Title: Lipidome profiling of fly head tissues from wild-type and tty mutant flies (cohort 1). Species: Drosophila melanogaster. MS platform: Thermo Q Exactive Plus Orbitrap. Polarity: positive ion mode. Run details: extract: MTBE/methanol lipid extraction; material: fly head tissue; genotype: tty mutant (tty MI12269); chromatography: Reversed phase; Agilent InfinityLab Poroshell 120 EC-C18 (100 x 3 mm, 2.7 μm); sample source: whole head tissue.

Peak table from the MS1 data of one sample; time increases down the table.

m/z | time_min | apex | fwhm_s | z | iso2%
544.337 | 9.63 | 4.3e5 | 13 | - | -
632.392 | 9.63 | 1.8e5 | 20 | 1 | -
482.405 | 9.64 | 3.0e5 | 14 | - | -
436.261 | 9.65 | 8.1e4 | 11 | - | -
431.320 | 9.65 | 7.6e4 | 10 | - | -
550.375 | 9.65 | 6.2e4 | 11 | - | -
363.172 | 9.66 | 3.4e5 | 13 | - | -
423.431 | 9.66 | 1.9e5 | 12 | 1 | -
408.230 | 9.66 | 1.6e5 | 11 | - | -
440.429 | 9.66 | 1.4e5 | 15 | - | -
545.341 | 9.66 | 1.4e5 | 13 | - | -
341.209 | 9.66 | 9.5e4 | 11 | - | -
609.340 | 9.66 | 6.7e4 | 10 | - | -
348.311 | 9.66 | 5.8e4 | 15 | - | -
374.303 | 9.67 | 2.7e5 | 15 | - | -
320.279 | 9.67 | 2.2e5 | 12 | 1 | -
464.358 | 9.67 | 2.0e5 | 13 | 1 | -
385.154 | 9.67 | 1.1e5 | 10 | 1 | -
371.101 | 9.67 | 7.2e4 | 12 | - | -
388.269 | 9.68 | 3.5e5 | 10 | 1 | -
428.304 | 9.68 | 6.3e4 | 11 | - | -
604.408 | 9.68 | 6.1e4 | 8 | - | -
365.193 | 9.69 | 3.6e5 | 11 | - | -
469.329 | 9.69 | 6.0e4 | 15 | - | -
439.426 | 9.70 | 4.4e5 | 15 | - | -
438.379 | 9.70 | 3.1e5 | 13 | - | -
327.174 | 9.70 | 2.1e5 | 13 | 1 | -
335.294 | 9.70 | 9.0e4 | 15 | - | -
364.175 | 9.70 | 7.8e4 | 10 | - | -
416.300 | 9.70 | 7.5e4 | 10 | - | -
320.316 | 9.70 | 7.3e4 | 16 | - | -
392.373 | 9.70 | 7.1e4 | 14 | - | -
459.310 | 9.71 | 4.6e5 | 17 | 1 | -
510.355 | 9.71 | 1.8e5 | 19 | 1 | -
444.332 | 9.71 | 1.5e5 | 11 | 1 | -
783.469 | 9.71 | 1.2e5 | 9 | 1 | -
463.297 | 9.71 | 1.0e5 | 9 | - | -
639.321 | 9.71 | 8.4e4 | 12 | 1 | -
381.167 | 9.71 | 5.8e4 | 8 | - | -
430.316 | 9.72 | 3.4e5 | 11 | - | -
453.441 | 9.72 | 3.3e5 | 15 | 1 | -
375.305 | 9.72 | 3.3e5 | 13 | 1 | -
623.349 | 9.72 | 2.4e5 | 17 | 1 | -
516.357 | 9.72 | 1.3e5 | 10 | 1 | -
504.368 | 9.72 | 9.8e4 | 14 | - | -
366.197 | 9.72 | 7.5e4 | 11 | - | -
348.347 | 9.72 | 7.4e4 | 13 | - | -
397.379 | 9.73 | 1.7e5 | 12 | 1 | -
472.331 | 9.73 | 1.3e5 | 9 | 1 | -
546.415 | 9.73 | 1.1e5 | 29 | - | -
955.576 | 9.73 | 1.0e5 | 7 | 1 | -
560.383 | 9.73 | 9.6e4 | 11 | - | -
448.193 | 9.73 | 9.5e4 | 10 | - | -
391.224 | 9.73 | 6.8e4 | 15 | - | -
425.410 | 9.73 | 6.3e4 | 13 | - | -
783.970 | 9.74 | 8.3e4 | 8 | - | -
370.295 | 9.74 | 5.6e5 | 15 | 1 | -
933.594 | 9.74 | 2.1e5 | 7 | 1 | 18
481.293 | 9.74 | 2.0e5 | 25 | - | -
509.335 | 9.74 | 1.2e5 | 12 | - | -
398.326 | 9.74 | 7.0e4 | 19 | - | -
321.206 | 9.74 | 6.1e4 | 11 | - | -
363.228 | 9.74 | 5.9e4 | 9 | - | -
375.250 | 9.75 | 4.1e5 | 17 | 1 | -
306.300 | 9.75 | 9.1e4 | 23 | - | -
486.346 | 9.75 | 6.4e4 | 12 | - | -
333.242 | 9.76 | 1.2e5 | 26 | - | -
439.383 | 9.76 | 7.8e4 | 13 | - | -
959.610 | 9.77 | 3.1e5 | 9 | 1 | 19
353.130 | 9.77 | 2.3e5 | 11 | 1 | -
462.298 | 9.77 | 1.5e5 | 8 | - | -
650.439 | 9.78 | 2.2e5 | 17 | 1 | -
981.592 | 9.78 | 1.3e5 | 11 | 1 | 27
483.317 | 9.78 | 1.0e5 | 11 | - | -
624.386 | 9.78 | 1.0e5 | 11 | - | -
518.264 | 9.79 | 1.8e5 | 13 | 1 | -
332.201 | 9.79 | 1.3e5 | 11 | 1 | -
359.222 | 9.79 | 1.0e5 | 11 | - | -
1003.574 | 9.79 | 7.8e4 | 10 | 1 | -
482.296 | 9.79 | 5.8e4 | 27 | - | -
883.521 | 9.80 | 6.0e4 | 7 | - | -
609.250 | 9.81 | 6.5e4 | 18 | - | -
305.259 | 9.82 | 1.2e5 | 16 | - | -
362.212 | 9.82 | 7.2e4 | 11 | - | -
524.272 | 9.83 | 3.6e5 | 17 | 1 | -
490.290 | 9.83 | 7.5e4 | 22 | - | -
374.248 | 9.83 | 6.8e4 | 13 | - | -
377.326 | 9.84 | 5.8e4 | 10 | - | -
312.261 | 9.85 | 1.4e5 | 17 | - | -
430.380 | 9.85 | 7.6e4 | 11 | - | -
587.356 | 9.85 | 6.0e4 | 12 | - | -
584.473 | 9.86 | 7.8e4 | 17 | - | -
379.238 | 9.87 | 4.3e5 | 11 | 1 | 5
311.258 | 9.87 | 6.2e5 | 18 | - | -
394.353 | 9.87 | 2.1e5 | 15 | - | -
314.269 | 9.87 | 9.8e4 | 13 | 1 | -
715.312 | 9.87 | 6.7e4 | 11 | 1 | -
374.327 | 9.89 | 8.0e4 | 13 | - | -
372.292 | 9.89 | 6.4e4 | 12 | - | -
346.295 | 9.90 | 5.9e5 | 12 | - | -
